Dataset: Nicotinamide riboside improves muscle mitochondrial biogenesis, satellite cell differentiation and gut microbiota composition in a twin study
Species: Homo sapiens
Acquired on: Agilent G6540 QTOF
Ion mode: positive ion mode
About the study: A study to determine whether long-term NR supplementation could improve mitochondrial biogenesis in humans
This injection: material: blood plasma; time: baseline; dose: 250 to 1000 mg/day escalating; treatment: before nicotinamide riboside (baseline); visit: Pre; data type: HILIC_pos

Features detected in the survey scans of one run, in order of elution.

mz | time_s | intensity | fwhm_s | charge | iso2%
328.139 | 326 | 2.2e3 | 6 | 1 | -
199.101 | 326 | 7.2e2 | 12 | - | -
358.306 | 326 | 5.9e2 | 15 | - | -
80.948 | 327 | 1.8e3 | 14 | - | -
225.132 | 327 | 7.8e2 | 9 | - | -
350.120 | 327 | 7.2e2 | 7 | - | -
686.437 | 327 | 6.2e2 | 15 | - | -
155.054 | 327 | 4.1e2 | 4 | - | -
413.083 | 327 | 1.6e3 | 12 | - | -
163.060 | 327 | 6.2e2 | 5 | - | -
322.284 | 327 | 4.4e2 | 11 | - | -
385.120 | 328 | 3.3e3 | 14 | - | -
432.115 | 328 | 6.6e2 | 4 | - | -
571.460 | 328 | 4.8e2 | 4 | - | -
359.124 | 328 | 1.6e3 | 20 | - | -
152.071 | 328 | 1.1e3 | 4 | - | -
685.434 | 328 | 9.8e2 | 22 | - | -
501.198 | 329 | 2.1e3 | 12 | 1 | 14
397.119 | 329 | 8.6e2 | 4 | - | -
572.232 | 329 | 6.9e2 | 9 | - | -
527.430 | 329 | 6.6e2 | 15 | - | -
670.268 | 329 | 6.4e2 | 4 | - | -
208.133 | 329 | 5.9e2 | 25 | - | -
600.461 | 329 | 5.7e2 | 5 | - | -
334.134 | 329 | 5.2e2 | 13 | - | -
243.287 | 329 | 4.2e2 | 12 | - | -
663.454 | 329 | 4.2e2 | 16 | - | -
367.155 | 330 | 3.0e3 | 2 | - | -
105.042 | 330 | 1.2e3 | 20 | - | -
275.012 | 330 | 7.8e2 | 2 | - | -
378.327 | 330 | 4.1e2 | 6 | - | -
211.048 | 330 | 2.8e3 | 4 | - | -
217.056 | 330 | 2.8e3 | 4 | - | -
391.101 | 330 | 1.8e3 | 9 | 1 | -
155.081 | 330 | 1.1e3 | 5 | - | -
263.072 | 330 | 1.0e3 | 12 | - | -
138.057 | 330 | 8.5e2 | 18 | - | -
431.161 | 330 | 7.5e2 | 15 | - | -
309.227 | 330 | 5.5e2 | 6 | - | -
199.129 | 331 | 9.4e2 | 9 | - | -
227.172 | 331 | 7.0e2 | 4 | - | -
407.074 | 331 | 5.6e2 | 9 | - | -
223.152 | 331 | 5.5e2 | 7 | - | -
390.104 | 331 | 4.8e2 | 11 | - | -
644.488 | 331 | 4.5e2 | 4 | - | -
158.092 | 331 | 4.3e2 | 20 | - | -
265.022 | 331 | 4.1e2 | 9 | - | -
180.087 | 331 | 2.0e3 | 13 | - | -
119.089 | 331 | 1.1e3 | 20 | - | -
266.173 | 331 | 9.2e2 | 20 | - | -
571.455 | 331 | 5.3e2 | 6 | - | -
141.066 | 332 | 3.0e3 | 3 | - | -
263.075 | 332 | 1.0e3 | 12 | - | -
559.518 | 332 | 5.0e2 | 5 | - | -
178.106 | 333 | 6.8e2 | 5 | - | -
265.117 | 333 | 5.0e2 | 7 | - | -
450.320 | 333 | 4.8e2 | 20 | - | -
407.333 | 333 | 4.6e2 | 8 | - | -
169.097 | 333 | 4.1e2 | 16 | - | -
468.390 | 333 | 1.0e3 | 4 | - | -
202.067 | 333 | 4.4e2 | 4 | - | -
174.123 | 333 | 4.0e2 | 7 | - | -
295.210 | 334 | 4.7e2 | 5 | - | -
105.074 | 334 | 4.6e2 | 7 | - | -
156.063 | 335 | 1.4e3 | 2 | - | -
143.081 | 335 | 1.0e3 | 4 | - | -
439.382 | 335 | 8.7e2 | 50 | - | -
251.185 | 335 | 5.9e2 | 19 | - | -
256.176 | 335 | 5.7e2 | 12 | - | -
148.004 | 335 | 2.7e3 | 3 | - | -
294.156 | 335 | 2.5e3 | 6 | - | -
316.136 | 335 | 1.4e3 | 4 | - | -
588.993 | 335 | 9.0e2 | 2 | - | -
231.086 | 335 | 5.8e2 | 7 | - | -
156.113 | 335 | 5.0e2 | 13 | - | -
276.143 | 335 | 4.9e2 | 7 | - | -
523.048 | 336 | 3.3e3 | 2 | - | -
420.015 | 336 | 3.2e3 | 2 | - | -
398.033 | 336 | 3.1e3 | 2 | - | -
295.000 | 336 | 2.1e3 | 3 | - | -
251.036 | 336 | 2.0e3 | 2 | - | -
545.029 | 336 | 1.6e3 | 2 | - | -
143.047 | 336 | 1.0e3 | 4 | - | -
223.156 | 336 | 7.3e2 | 5 | - | -
435.321 | 336 | 5.6e2 | 15 | - | -
138.059 | 336 | 4.6e2 | 3 | - | -
428.386 | 336 | 4.2e2 | 4 | - | -
316.982 | 336 | 1.9e3 | 4 | - | -
278.124 | 336 | 1.6e3 | 2 | - | -
610.976 | 336 | 8.5e2 | 2 | - | -
432.122 | 336 | 5.9e2 | 5 | - | -
143.154 | 336 | 4.9e2 | 3 | - | -
664.462 | 336 | 4.3e2 | 7 | - | -
305.958 | 337 | 4.9e2 | 4 | - | -
210.163 | 337 | 4.7e2 | 4 | - | -
272.233 | 337 | 4.4e2 | 7 | - | -
111.056 | 337 | 4.0e2 | 6 | - | -
187.059 | 338 | 6.2e2 | 7 | - | -
295.159 | 338 | 4.4e2 | 7 | - | -
382.379 | 338 | 1.2e3 | 7 | - | -
122.054 | 338 | 5.5e2 | 13 | - | -
707.496 | 338 | 4.7e2 | 5 | 1 | -
134.966 | 339 | 5.4e2 | 4 | - | -
469.392 | 339 | 6.8e2 | 21 | - | -
361.020 | 339 | 6.4e2 | 5 | - | -
199.128 | 340 | 1.7e3 | 6 | 2 | -
90.976 | 340 | 1.5e3 | 4 | - | -
362.926 | 340 | 1.4e3 | 2 | - | -
173.080 | 340 | 1.2e3 | 3 | - | -
294.941 | 340 | 1.2e3 | 3 | - | -
430.911 | 340 | 9.9e2 | 2 | - | -
144.063 | 340 | 9.2e2 | 2 | - | -
216.922 | 340 | 7.4e2 | 4 | - | -
244.192 | 340 | 5.0e2 | 7 | - | -
217.154 | 341 | 3.5e3 | 3 | - | -
158.964 | 341 | 1.6e3 | 4 | - | -
414.268 | 341 | 4.8e2 | 6 | - | -
183.113 | 341 | 4.2e2 | 9 | - | -
482.404 | 341 | 2.1e3 | 110 | - | -
277.090 | 341 | 2.0e3 | 2 | - | -
127.051 | 341 | 7.6e2 | 4 | - | -
145.985 | 341 | 6.0e2 | 13 | - | -
90.055 | 342 | 1.8e3 | 2 | - | -
56.049 | 342 | 1.1e3 | 6 | - | -
227.171 | 342 | 8.2e2 | 6 | - | -
80.947 | 342 | 7.5e2 | 6 | - | -
138.058 | 342 | 5.7e2 | 7 | - | -
312.328 | 342 | 4.4e2 | 4 | - | -
408.368 | 342 | 1.2e3 | 97 | - | -
168.122 | 342 | 1.0e3 | 15 | - | -
57.033 | 342 | 4.1e2 | 5 | - | -
496.420 | 343 | 1.2e3 | 100 | - | -
173.090 | 343 | 9.1e2 | 2 | - | -
209.136 | 343 | 5.3e2 | 16 | - | -
378.325 | 343 | 5.3e2 | 12 | - | -
394.352 | 344 | 2.1e3 | 61 | - | -
428.338 | 344 | 4.9e2 | 6 | - | -
295.213 | 344 | 4.1e2 | 12 | - | -
512.415 | 344 | 1.4e3 | 16 | 1 | -
540.446 | 344 | 9.7e2 | 32 | - | -
317.056 | 344 | 8.7e2 | 10 | - | -
425.367 | 344 | 5.4e2 | 26 | - | -
339.038 | 344 | 4.2e2 | 6 | - | -
784.528 | 345 | 7.0e2 | 6 | - | -
196.128 | 345 | 6.9e2 | 4 | - | -
628.495 | 346 | 4.4e2 | 12 | - | -
707.488 | 346 | 4.0e2 | 12 | - | -
191.139 | 346 | 2.0e3 | 6 | - | -
148.098 | 346 | 5.8e2 | 12 | - | -
195.185 | 346 | 5.4e2 | 22 | - | -
229.198 | 346 | 4.8e2 | 9 | - | -
541.451 | 346 | 4.2e2 | 7 | - | -
136.048 | 347 | 8.7e2 | 3 | - | -
159.113 | 347 | 2.7e3 | 3 | - | -
130.159 | 347 | 1.9e3 | 87 | - | -
114.065 | 347 | 1.0e3 | 5 | - | -
259.092 | 347 | 9.9e2 | 4 | - | -
129.102 | 347 | 6.9e2 | 6 | - | -
223.153 | 347 | 6.0e2 | 15 | - | -
571.461 | 347 | 4.9e2 | 16 | - | -
223.217 | 347 | 4.3e2 | 6 | - | -
149.023 | 347 | 4.1e2 | 11 | - | -
266.221 | 348 | 4.4e2 | 10 | - | -
336.314 | 349 | 6.7e2 | 18 | - | -
309.225 | 349 | 5.2e2 | 7 | - | -
181.132 | 349 | 4.0e2 | 4 | - | -
395.356 | 349 | 7.0e2 | 12 | - | -
146.079 | 349 | 6.2e2 | 3 | - | -
114.054 | 350 | 6.7e2 | 7 | - | -
243.134 | 350 | 5.8e2 | 4 | - | -
237.235 | 350 | 4.6e2 | 9 | - | -
142.947 | 350 | 4.0e2 | 9 | - | -
139.123 | 350 | 1.0e3 | 19 | - | -
752.506 | 350 | 6.5e2 | 3 | - | -
311.313 | 350 | 4.6e2 | 27 | - | -
145.097 | 350 | 4.5e2 | 3 | - | -
243.290 | 350 | 4.3e2 | 6 | - | -
86.061 | 351 | 2.7e3 | 2 | - | -
427.390 | 351 | 9.9e2 | 3 | - | -
244.192 | 351 | 7.8e2 | 11 | - | -
203.103 | 351 | 6.7e2 | 12 | - | -
243.288 | 351 | 5.3e2 | 19 | - | -
380.338 | 352 | 1.1e3 | 45 | - | -
176.104 | 352 | 1.0e3 | 2 | - | -
211.105 | 352 | 7.5e2 | 3 | - | -
283.141 | 352 | 5.0e2 | 3 | - | -
262.130 | 352 | 2.7e3 | 5 | - | -
164.092 | 352 | 1.3e3 | 4 | - | -
198.160 | 352 | 1.0e3 | 8 | - | -
302.121 | 352 | 8.0e2 | 7 | - | -
308.294 | 352 | 7.9e2 | 13 | - | -
169.095 | 352 | 4.3e2 | 13 | - | -
372.346 | 352 | 4.1e2 | 7 | - | -
193.143 | 353 | 7.4e2 | 18 | - | -
378.324 | 353 | 4.4e2 | 11 | - | -
351.331 | 353 | 4.0e2 | 5 | - | -
196.109 | 353 | 9.0e2 | 4 | - | -
150.113 | 353 | 6.8e2 | 18 | - | -
143.153 | 353 | 6.0e2 | 4 | - | -
157.170 | 354 | 1.7e3 | 23 | - | -
125.107 | 354 | 1.7e3 | 20 | - | -
614.483 | 354 | 1.1e3 | 17 | - | -
791.515 | 354 | 7.4e2 | 2 | - | -
409.373 | 354 | 4.4e2 | 12 | - | -
173.030 | 355 | 1.4e3 | 2 | - | -
140.043 | 355 | 9.4e2 | 2 | - | -
111.055 | 355 | 5.0e2 | 4 | - | -
247.093 | 355 | 2.6e3 | 2 | - | -
147.113 | 355 | 1.0e3 | 5 | - | -
76.039 | 355 | 6.1e2 | 2 | - | -
312.323 | 355 | 5.5e2 | 4 | - | -
333.299 | 355 | 4.2e2 | 6 | - | -
263.132 | 355 | 4.1e2 | 6 | - | -
453.398 | 355 | 4.0e2 | 21 | - | -
132.074 | 356 | 1.5e3 | 7 | - | -
148.096 | 357 | 7.8e2 | 3 | - | -
146.081 | 357 | 6.5e2 | 6 | - | -
708.505 | 357 | 5.0e2 | 27 | - | -
282.144 | 357 | 4.8e2 | 9 | - | -
157.133 | 357 | 4.7e2 | 4 | - | -
122.054 | 357 | 9.8e2 | 6 | - | -
222.113 | 357 | 8.2e2 | 31 | - | -
283.127 | 357 | 7.2e2 | 4 | - | -
276.196 | 357 | 5.3e2 | 7 | - | -
114.091 | 357 | 4.6e2 | 4 | - | -
707.489 | 357 | 4.4e2 | 3 | - | -
276.193 | 358 | 8.4e2 | 9 | - | -
148.113 | 358 | 5.0e2 | 6 | - | -
398.372 | 358 | 4.2e2 | 7 | - | -
57.033 | 358 | 4.1e2 | 5 | - | -
178.106 | 358 | 4.0e2 | 7 | - | -
364.341 | 358 | 1.0e3 | 10 | - | -
171.077 | 358 | 6.6e2 | 11 | - | -
142.096 | 358 | 5.5e2 | 9 | - | -
206.103 | 358 | 5.2e2 | 3 | - | -
156.113 | 358 | 5.0e2 | 6 | - | -
104.071 | 359 | 3.0e3 | 7 | - | -
219.135 | 359 | 2.6e3 | 2 | - | -
56.049 | 359 | 1.9e3 | 3 | - | -
164.030 | 359 | 1.8e3 | 3 | - | -
189.088 | 359 | 7.9e2 | 5 | - | -
176.104 | 359 | 6.4e2 | 12 | - | -
158.154 | 359 | 5.8e2 | 23 | - | -
416.147 | 359 | 5.8e2 | 9 | - | -
782.511 | 359 | 4.3e2 | 2 | - | -
164.092 | 360 | 1.5e3 | 14 | - | -
435.321 | 360 | 7.6e2 | 10 | - | -
90.935 | 360 | 5.7e2 | 13 | - | -
181.133 | 360 | 5.3e2 | 7 | - | -
84.044 | 360 | 5.2e2 | 2 | - | -
366.116 | 360 | 4.7e2 | 5 | - | -
173.092 | 360 | 9.3e2 | 4 | - | -
203.114 | 360 | 8.4e2 | 6 | - | -
189.124 | 361 | 1.0e3 | 2 | - | -
326.124 | 361 | 5.9e2 | 7 | - | -
210.160 | 361 | 5.7e2 | 22 | - | -
180.087 | 361 | 1.8e3 | 4 | - | -
227.175 | 361 | 8.6e2 | 6 | - | -
105.042 | 361 | 4.3e2 | 6 | - | -
295.130 | 362 | 2.1e3 | 2 | - | -
383.399 | 362 | 9.4e2 | 10 | - | -
197.089 | 362 | 9.1e2 | 4 | - | -
345.138 | 362 | 6.2e2 | 9 | - | -
203.065 | 362 | 5.5e2 | 10 | - | -
237.232 | 362 | 4.7e2 | 15 | - | -
439.387 | 363 | 5.0e2 | 4 | - | -
134.966 | 363 | 5.0e2 | 3 | - | -
184.072 | 363 | 1.6e3 | 4 | - | -
226.179 | 363 | 5.1e2 | 6 | - | -
229.199 | 363 | 4.3e2 | 4 | - | -
384.347 | 364 | 1.0e3 | 12 | - | -
308.294 | 364 | 8.8e2 | 7 | - | -
658.509 | 364 | 5.7e2 | 32 | 1 | -
195.186 | 365 | 6.9e2 | 4 | - | -
216.969 | 365 | 5.6e2 | 7 | - | -
174.124 | 365 | 4.3e2 | 4 | - | -
156.113 | 365 | 4.2e2 | 11 | - | -
339.039 | 365 | 4.1e2 | 12 | - | -
116.070 | 366 | 6.7e2 | 16 | - | -
182.986 | 366 | 5.0e2 | 7 | - | -
178.108 | 366 | 4.6e2 | 6 | - | -
250.177 | 366 | 4.2e2 | 13 | - | -
615.487 | 366 | 4.2e2 | 33 | - | -
147.077 | 366 | 1.1e3 | 6 | - | -
382.379 | 366 | 1.1e3 | 6 | - | -
413.267 | 366 | 6.5e2 | 15 | - | -
242.219 | 366 | 4.8e2 | 8 | - | -
105.042 | 366 | 4.4e2 | 3 | - | -
141.066 | 366 | 4.4e2 | 5 | - | -
129.139 | 366 | 4.0e2 | 3 | - | -
227.175 | 367 | 7.8e2 | 13 | - | -
212.144 | 367 | 7.6e2 | 17 | - | -
167.013 | 367 | 5.5e2 | 4 | - | -
428.384 | 367 | 4.9e2 | 15 | - | -
378.328 | 367 | 4.5e2 | 6 | - | -
165.112 | 367 | 4.4e2 | 6 | - | -
367.150 | 368 | 1.3e3 | 2 | - | -
237.231 | 368 | 6.1e2 | 15 | - | -
132.077 | 368 | 6.1e2 | 12 | - | -
142.948 | 368 | 5.7e2 | 7 | - | -
251.184 | 368 | 5.3e2 | 29 | - | -
351.329 | 368 | 4.7e2 | 14 | - | -
317.055 | 368 | 6.3e2 | 15 | - | -
190.119 | 368 | 6.0e2 | 2 | - | -
322.286 | 368 | 5.2e2 | 15 | - | -
208.134 | 368 | 4.1e2 | 6 | - | -
537.536 | 369 | 9.5e2 | 11 | - | -
152.119 | 369 | 4.9e2 | 8 | - | -
272.233 | 369 | 4.3e2 | 13 | - | -
436.341 | 370 | 1.1e3 | 15 | - | -
152.038 | 370 | 9.4e2 | 4 | - | -
188.092 | 371 | 1.3e3 | 4 | - | -
284.293 | 371 | 1.0e3 | 6 | - | -
600.469 | 371 | 6.4e2 | 31 | - | -
145.985 | 371 | 6.1e2 | 18 | - | -
378.321 | 371 | 4.2e2 | 7 | - | -
148.096 | 371 | 4.1e2 | 8 | - | -
383.398 | 372 | 9.6e2 | 17 | - | -
165.112 | 372 | 4.2e2 | 7 | - | -
453.398 | 372 | 4.0e2 | 8 | - | -
365.106 | 373 | 2.2e3 | 4 | - | -
276.197 | 373 | 6.8e2 | 18 | - | -
312.323 | 373 | 6.3e2 | 5 | - | -
384.400 | 373 | 4.5e2 | 13 | - | -
923.013 | 374 | 8.4e2 | 60 | - | -
300.108 | 374 | 6.4e2 | 2 | - | -
311.313 | 374 | 5.2e2 | 13 | - | -
145.097 | 374 | 9.4e2 | 3 | - | -
288.290 | 375 | 1.4e3 | 87 | - | -
308.294 | 375 | 8.3e2 | 8 | - | -
208.171 | 375 | 5.0e2 | 4 | - | -
336.316 | 375 | 4.4e2 | 3 | - | -
145.076 | 375 | 4.2e2 | 9 | - | -
333.298 | 375 | 5.4e2 | 12 | - | -
469.392 | 375 | 5.2e2 | 27 | - | -
425.368 | 375 | 4.2e2 | 7 | - | -
149.026 | 376 | 1.8e3 | 4 | - | -
184.145 | 376 | 1.7e3 | 10 | - | -
75.026 | 376 | 1.6e3 | 3 | - | -
210.018 | 376 | 1.5e3 | 4 | - | -
74.024 | 376 | 1.4e3 | 4 | - | -
162.076 | 376 | 1.3e3 | 10 | - | -
210.091 | 376 | 9.3e2 | 2 | - | -
396.951 | 376 | 7.5e2 | 4 | - | -
204.009 | 376 | 6.2e2 | 2 | - | -
230.120 | 376 | 5.6e2 | 12 | - | -
707.493 | 376 | 4.9e2 | 21 | - | -
375.062 | 376 | 4.5e2 | 2 | - | -
364.341 | 377 | 8.4e2 | 27 | - | -
328.964 | 377 | 5.2e2 | 4 | - | -
428.339 | 377 | 4.5e2 | 18 | - | -
208.134 | 377 | 6.6e2 | 11 | - | -
182.962 | 377 | 4.8e2 | 15 | - | -
162.116 | 378 | 7.2e2 | 8 | - | -
282.277 | 378 | 5.1e2 | 4 | - | -
264.121 | 379 | 8.2e2 | 2 | - | -
223.988 | 379 | 7.7e2 | 11 | - | -
144.102 | 379 | 5.5e2 | 6 | - | -
413.266 | 379 | 4.6e2 | 8 | - | -
242.221 | 379 | 4.4e2 | 6 | - | -
322.286 | 379 | 4.2e2 | 5 | - | -
196.148 | 379 | 4.2e2 | 6 | - | -
316.321 | 379 | 4.2e2 | 13 | - | -
103.955 | 380 | 2.4e3 | 84 | - | -
556.441 | 380 | 9.2e2 | 40 | 1 | -
111.055 | 380 | 5.1e2 | 11 | - | -
210.159 | 380 | 5.4e2 | 9 | - | -
212.146 | 380 | 5.1e2 | 7 | - | -
229.119 | 381 | 3.0e3 | 10 | - | -
435.322 | 381 | 8.6e2 | 7 | - | -
395.361 | 381 | 5.5e2 | 5 | - | -
300.202 | 381 | 4.5e2 | 6 | - | -
188.092 | 381 | 4.0e2 | 6 | - | -
644.493 | 382 | 5.6e2 | 14 | - | -
229.199 | 382 | 5.1e2 | 23 | - | -
333.300 | 382 | 4.2e2 | 9 | - | -
628.502 | 382 | 4.2e2 | 6 | - | -
190.119 | 382 | 2.5e3 | 2 | - | -
170.127 | 382 | 4.6e2 | 5 | - | -
105.954 | 383 | 1.2e3 | 34 | - | -
188.175 | 383 | 7.8e2 | 4 | - | -
248.112 | 383 | 6.6e2 | 2 | - | -
527.434 | 383 | 5.9e2 | 10 | - | -
280.092 | 383 | 3.4e3 | 2 | - | -
350.326 | 383 | 1.2e3 | 63 | - | -
162.112 | 383 | 6.6e2 | 7 | - | -
377.325 | 383 | 5.8e2 | 11 | - | -
251.185 | 383 | 5.7e2 | 9 | - | -
389.973 | 383 | 4.4e2 | 2 | - | -
162.124 | 383 | 4.2e2 | 7 | - | -
950.130 | 384 | 1.2e3 | 2 | - | -
184.073 | 385 | 3.3e3 | 3 | - | -
104.107 | 385 | 2.3e3 | 3 | - | -
125.000 | 385 | 2.2e3 | 2 | - | -
603.113 | 385 | 1.9e3 | 3 | - | -
284.295 | 385 | 1.4e3 | 84 | - | -
166.059 | 385 | 1.3e3 | 3 | - | -
487.948 | 385 | 1.3e3 | 4 | - | -
1407.020 | 385 | 1.2e3 | 9 | - | -
949.120 | 385 | 1.1e3 | 2 | - | -
